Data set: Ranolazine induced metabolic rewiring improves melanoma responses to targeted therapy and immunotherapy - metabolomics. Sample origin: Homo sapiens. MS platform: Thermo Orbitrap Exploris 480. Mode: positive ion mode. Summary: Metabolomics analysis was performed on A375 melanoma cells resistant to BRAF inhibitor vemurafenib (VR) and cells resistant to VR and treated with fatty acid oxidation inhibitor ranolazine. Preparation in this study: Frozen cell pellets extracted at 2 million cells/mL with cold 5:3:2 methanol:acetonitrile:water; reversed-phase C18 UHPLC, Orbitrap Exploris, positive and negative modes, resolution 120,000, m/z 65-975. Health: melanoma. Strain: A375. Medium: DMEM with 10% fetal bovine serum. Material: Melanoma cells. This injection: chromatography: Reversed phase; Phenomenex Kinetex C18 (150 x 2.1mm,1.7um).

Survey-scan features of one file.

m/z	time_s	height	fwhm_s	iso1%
350.327	176	4.3e4	5	-
87.092	176	4.7e5	4	-
97.076	176	2.6e5	2	-
111.092	176	2.4e5	4	-
112.087	176	2.2e5	4	-
359.247	176	4.9e4	2	-
110.071	176	2.1e5	2	-
257.267	176	5.0e4	2	-
299.258	176	4.5e4	5	-
128.118	177	4.0e5	4	-
90.507	177	5.8e4	11	-
554.176	178	6.1e4	5	-
371.252	178	4.1e4	2	-
496.421	178	6.3e4	4	31
457.350	179	1.4e5	4	31
452.395	179	1.2e5	5	33
383.204	179	5.3e4	7	-
501.376	179	4.6e4	4	-
413.324	179	2.3e5	4	26
408.368	179	2.3e5	4	23
87.092	179	5.8e5	4	-
142.134	179	6.4e4	3	-
369.298	180	2.0e5	4	21
194.115	180	4.2e4	14	-
84.064	180	6.8e4	4	-
164.101	180	4.7e4	6	-
227.409	181	8.2e4	6	-
111.522	181	4.6e4	11	-
156.150	182	4.1e4	4	-
425.215	182	8.4e5	13	21
364.342	182	1.6e5	5	25
110.522	182	1.0e5	2	-
830.568	182	7.5e4	17	-
743.542	182	5.4e4	8	-
376.319	182	5.3e4	2	-
540.447	182	5.0e4	3	-
584.474	182	4.4e4	3	-
855.571	182	4.1e4	3	-
408.308	182	1.4e5	2	24
226.180	183	1.1e5	2	-
228.196	183	6.6e4	2	-
209.154	183	4.6e4	3	-
299.110	183	6.0e5	24	14
184.986	183	1.7e5	11	-
171.149	183	1.5e5	24	-
102.128	183	1.2e5	24	-
282.279	183	8.0e5	1	20
144.982	183	5.4e5	24	5
153.113	183	3.9e5	2	7
256.264	183	3.6e5	1	-
179.093	183	3.4e5	2	-
329.160	183	3.0e5	2	19
165.113	183	2.2e5	1	-
174.128	183	2.0e5	24	-
166.097	183	2.0e5	2	-
151.098	183	1.9e5	2	-
167.129	183	1.8e5	1	-
161.082	183	1.8e5	1	-
100.076	183	1.7e5	24	-
247.167	183	1.7e5	25	21
100.112	183	1.6e5	22	-
155.129	183	1.5e5	1	-
202.109	183	1.5e5	2	-
284.295	183	1.4e5	1	-
176.106	183	1.4e5	2	-
158.096	183	1.3e5	19	-
177.113	183	1.3e5	1	-
179.129	183	1.3e5	1	-
110.522	183	1.2e5	3	-
160.074	183	1.2e5	1	-
152.118	183	1.1e5	2	-
148.087	183	9.9e4	6	-
169.145	183	9.9e4	2	-
175.098	183	9.7e4	1	-
192.124	183	9.5e4	1	-
178.109	183	9.0e4	1	-
200.093	183	8.9e4	1	-
167.093	183	8.8e4	2	-
228.232	183	8.8e4	1	-
181.145	183	8.5e4	2	-
180.124	183	8.5e4	1	-
112.112	183	7.6e4	17	-
254.248	183	7.6e4	1	-
190.109	183	7.5e4	1	-
154.134	183	7.3e4	3	-
127.087	183	7.2e4	21	-
194.140	183	7.2e4	2	-
283.263	183	7.0e4	1	-
208.156	183	6.8e4	2	-
270.279	183	6.4e4	1	-
296.258	183	6.2e4	2	-
206.140	183	6.2e4	4	-
189.113	183	5.6e4	2	-
391.284	183	5.6e4	2	-
176.093	183	5.5e4	3	-
166.134	183	5.4e4	3	-
188.093	183	5.2e4	3	-
196.156	183	5.2e4	1	-
199.180	183	5.1e4	18	-
297.242	183	5.0e4	1	-
746.568	183	4.8e4	7	-
164.118	183	4.8e4	2	-
193.145	183	4.3e4	2	-
204.124	183	4.1e4	4	-
128.118	184	8.9e5	3	-
97.076	184	7.3e5	2	5
126.103	184	6.6e5	3	-
163.098	184	6.3e5	2	-
111.092	184	6.2e5	3	-
110.071	184	6.2e5	2	-
112.087	184	4.5e5	3	-
95.061	184	4.2e5	3	-
122.071	184	4.1e5	2	-
101.071	184	3.9e5	3	-
98.071	184	3.7e5	2	-
136.087	184	3.0e5	2	-
96.068	184	2.6e5	2	-
100.063	184	2.6e5	1	-
74.060	184	2.6e5	7	-
99.092	184	2.5e5	3	-
101.035	184	2.2e5	2	-
149.082	184	2.1e5	2	-
138.103	184	2.1e5	2	-
131.082	184	2.0e5	2	-
70.065	184	1.9e5	3	-
88.076	184	1.7e5	24	-
96.056	184	1.5e5	3	-
135.079	184	1.4e5	1	-
100.039	184	1.2e5	2	-
150.103	184	1.2e5	1	-
109.076	184	1.2e5	2	-
125.107	184	1.1e5	3	-
138.066	184	1.1e5	2	-
129.066	184	1.1e5	5	-
120.056	184	1.1e5	2	-
170.096	184	1.1e5	24	17
121.064	184	1.0e5	4	-
114.103	184	1.0e5	3	-
115.050	184	9.8e4	2	-
115.087	184	9.6e4	10	-
119.086	184	9.3e4	6	-
101.107	184	9.2e4	3	-
152.082	184	8.7e4	2	-
68.049	184	8.1e4	3	-
137.082	184	8.1e4	3	-
108.056	184	7.4e4	2	-
174.090	184	6.8e4	2	-
117.066	184	6.7e4	2	-
165.077	184	6.6e4	2	-
162.090	184	6.4e4	2	-
154.097	184	6.0e4	4	-
197.103	184	5.8e4	3	-
220.119	184	5.0e4	2	-
134.071	184	4.8e4	3	-
142.097	184	4.7e4	5	-
139.098	184	4.6e4	3	-
181.108	184	4.5e4	5	-
123.055	184	4.3e4	5	-
86.060	184	4.3e4	3	-
146.980	184	2.5e5	23	-
74.096	184	2.4e5	22	-
141.959	184	1.1e5	17	-
407.756	184	5.1e4	3	42
186.981	184	5.9e4	14	-
114.074	185	1.4e5	1	-
241.140	185	5.6e4	2	32
131.082	185	1.1e5	3	-
455.334	186	1.5e5	2	30
450.379	186	5.6e4	9	-
228.196	186	1.8e5	2	12
244.191	186	1.1e5	2	-
226.180	186	1.1e5	2	-
110.522	186	8.8e4	6	-
209.154	186	5.4e4	2	-
711.495	187	1.0e5	1	35
755.484	187	8.6e4	3	48
753.524	187	8.3e4	2	-
709.479	187	7.4e4	1	39
668.452	187	5.3e5	3	42
227.409	187	8.4e4	2	-
71.933	187	7.2e4	4	-
682.468	187	6.9e4	3	-
175.098	187	6.8e4	3	-
683.463	187	6.7e4	2	36
203.091	187	4.4e4	14	-
482.275	187	4.2e4	18	-
140.082	187	7.2e5	2	-
663.366	187	3.9e5	4	45
136.087	187	1.9e5	2	-
72.044	187	1.0e5	5	-
160.074	187	8.5e4	2	-
71.494	187	7.2e4	4	-
112.063	187	4.5e4	7	-
126.103	187	3.3e5	2	7
71.382	188	1.8e5	4	-
625.410	188	1.7e5	4	39
670.469	188	1.6e5	4	49
78.273	188	7.7e4	4	-
522.437	189	2.0e5	2	31
714.214	189	1.1e5	13	66
111.020	190	2.6e5	5	-
277.128	190	2.0e5	24	-
195.123	190	5.0e4	21	-
87.092	190	8.5e5	1	4
128.118	190	5.7e5	1	-
163.098	190	4.3e5	2	-
153.113	190	2.6e5	5	-
107.061	190	1.6e5	1	-
72.081	190	1.0e5	3	-
125.107	190	9.4e4	2	-
73.076	190	4.2e4	2	-
586.374	191	1.9e5	2	40
328.321	191	6.0e4	2	28
227.410	191	6.7e4	3	-
607.303	191	4.4e4	2	-
591.329	192	1.7e5	2	52
294.155	192	4.4e4	24	-
268.661	192	6.1e4	2	-
359.316	193	2.7e5	2	26
341.305	193	1.5e5	2	24
248.148	193	1.2e5	3	39
169.145	193	8.9e4	9	-
140.082	193	7.9e5	2	-
154.134	193	7.9e4	6	-
884.607	194	6.6e4	5	51
229.141	194	4.1e4	17	-
111.020	194	2.5e5	6	-
862.625	194	1.4e5	4	48
128.118	195	6.6e5	3	-
110.071	195	4.2e5	3	-
151.098	195	1.5e5	7	-
131.082	195	1.3e5	2	-
86.079	195	9.2e4	2	-
129.066	195	8.7e4	5	-
110.522	195	8.4e4	4	-
227.408	195	8.3e4	5	-
101.107	195	8.2e4	5	-
76.039	195	7.8e4	3	-
179.129	195	7.6e4	9	-
115.123	195	5.2e4	21	-
142.097	195	4.1e4	5	-
95.061	195	3.5e5	3	-
122.071	195	2.7e5	3	8
98.071	195	2.4e5	2	-
96.068	195	1.7e5	3	-
113.107	195	1.7e5	4	-
82.053	195	1.5e5	4	-
121.064	195	9.3e4	2	-
114.103	195	8.2e4	3	-
68.049	195	8.1e4	2	-
117.066	195	4.6e4	3	-
163.098	195	6.2e5	5	-
101.035	195	1.9e5	2	-
100.063	195	1.8e5	1	-
85.040	195	1.6e5	3	-
96.056	195	1.6e5	2	-
114.074	195	1.5e5	2	-
161.082	195	1.5e5	2	-
138.066	195	1.1e5	3	-
160.074	195	8.4e4	5	-
115.050	195	8.1e4	3	-
149.095	195	7.3e4	2	-
120.056	195	7.3e4	4	-
143.081	195	5.3e4	7	-
71.060	195	4.7e4	4	-
87.092	196	7.3e5	4	-
97.076	196	4.7e5	3	6
126.103	196	4.1e5	5	-
111.092	196	4.0e5	4	-
112.087	196	3.0e5	5	6
153.113	196	2.9e5	1	-
70.065	196	1.9e5	3	-
69.045	196	1.8e5	24	-
136.087	196	1.8e5	2	-
167.129	196	1.5e5	9	-
138.103	196	1.5e5	5	-
155.129	196	1.3e5	9	-
135.079	196	9.5e4	2	-
152.118	196	8.8e4	9	-
194.140	196	8.1e4	9	-
150.103	196	7.2e4	7	-
192.124	196	7.2e4	3	-
137.082	196	6.5e4	2	-
175.098	196	6.4e4	7	-
110.020	196	6.6e5	1	-
110.522	196	6.4e4	2	-
217.105	196	1.0e5	22	-
90.977	196	7.7e4	17	-
628.195	197	7.6e5	2	55
110.020	197	6.8e5	2	-
633.150	197	1.9e5	2	46
88.112	197	6.2e4	17	-
178.109	197	6.3e4	7	-
180.124	197	5.8e4	2	-
248.649	198	4.9e4	2	-
140.082	198	8.9e5	3	-
163.098	198	6.2e5	4	-
96.068	198	2.9e5	2	-
84.081	198	1.9e5	7	-
148.087	198	1.1e5	4	-
108.068	198	1.1e5	3	-
175.098	198	8.5e4	1	-
746.567	199	4.3e4	9	-
79.029	199	7.7e4	71	-
140.082	200	5.0e5	2	-
744.589	200	1.3e5	4	49
703.575	200	1.1e5	7	-
267.268	200	8.4e4	3	-
376.342	200	6.1e4	2	-
795.609	200	5.5e4	4	51
783.069	200	4.2e4	3	-
770.606	200	4.1e4	4	58
739.606	200	3.5e5	4	49
780.555	200	1.2e5	4	-
810.598	200	9.2e4	4	-
84.621	200	8.1e4	3	-
736.576	200	8.1e4	3	-
746.607	200	7.8e4	4	-
87.401	200	6.9e4	3	-
836.617	200	5.9e4	3	-
800.617	200	5.6e4	3	45
719.578	200	5.6e4	4	-
565.429	201	1.4e5	4	64
678.507	201	5.8e4	3	32
386.275	201	1.8e5	6	52
794.606	201	8.0e4	4	-
538.520	201	5.3e4	7	-
704.578	201	4.2e4	10	-
128.118	201	3.8e5	3	-
112.087	201	2.4e5	8	-
136.087	201	1.7e5	3	-
248.148	201	1.6e5	9	-
560.501	201	1.2e5	5	-
135.079	201	8.8e4	3	-
685.436	201	8.5e4	12	51
268.661	201	5.1e4	5	39
146.980	202	1.2e5	2	-
381.131	202	4.9e4	7	-
140.082	202	5.9e5	7	-
111.020	202	1.9e5	14	-
140.068	202	1.3e5	22	-
561.505	202	4.4e4	5	-
628.195	205	4.6e4	6	63
81.046	205	5.5e4	5	-
664.370	205	4.3e4	11	-
647.392	206	6.2e5	11	39
643.440	206	1.4e5	11	-
693.398	206	4.2e4	5	46
144.982	207	4.4e5	7	-
663.366	208	9.5e4	9	-
704.452	208	7.2e4	11	57
144.982	208	4.4e5	2	-
140.082	209	6.4e5	3	-
107.061	209	1.6e5	5	-
125.071	209	1.2e5	5	-
381.298	209	7.1e4	5	20
438.298	210	4.4e4	9	-
167.093	210	1.3e5	14	-
97.076	211	4.4e5	5	-
96.068	211	2.0e5	3	-
169.145	211	1.1e5	6	-
175.098	211	9.2e4	4	-
181.145	211	8.4e4	3	-
108.068	211	8.3e4	4	-
87.092	211	6.3e5	5	-
126.103	211	3.5e5	5	-
70.065	211	1.2e5	5	-
72.081	211	9.1e4	4	-
144.982	212	4.2e5	3	-
100.063	212	1.5e5	2	-
152.082	212	8.4e4	3	-
147.067	212	4.8e4	2	-
123.079	213	8.2e5	6	6
140.082	213	7.3e5	2	-
163.098	213	6.0e5	9	9
128.118	213	4.9e5	5	-
110.071	213	4.5e5	1	-
111.092	213	3.5e5	5	-
95.061	213	3.1e5	5	-
112.087	213	3.0e5	5	-
179.093	213	2.7e5	4	-
122.071	213	2.7e5	2	-
161.082	213	2.4e5	4	-
151.098	213	2.1e5	2	-
136.087	213	2.0e5	1	-
149.082	213	1.9e5	5	-
202.109	213	1.6e5	6	-
138.103	213	1.5e5	5	-
175.098	213	1.4e5	2	-
177.113	213	1.4e5	2	-
101.035	213	1.3e5	5	-
152.118	213	1.3e5	1	-
160.074	213	1.2e5	4	-
96.056	213	1.1e5	5	-
200.093	213	1.1e5	2	-
179.129	213	1.0e5	2	-
120.056	213	1.0e5	2	-
135.079	213	9.6e4	1	-
192.124	213	9.4e4	2	-
140.118	213	9.2e4	5	-
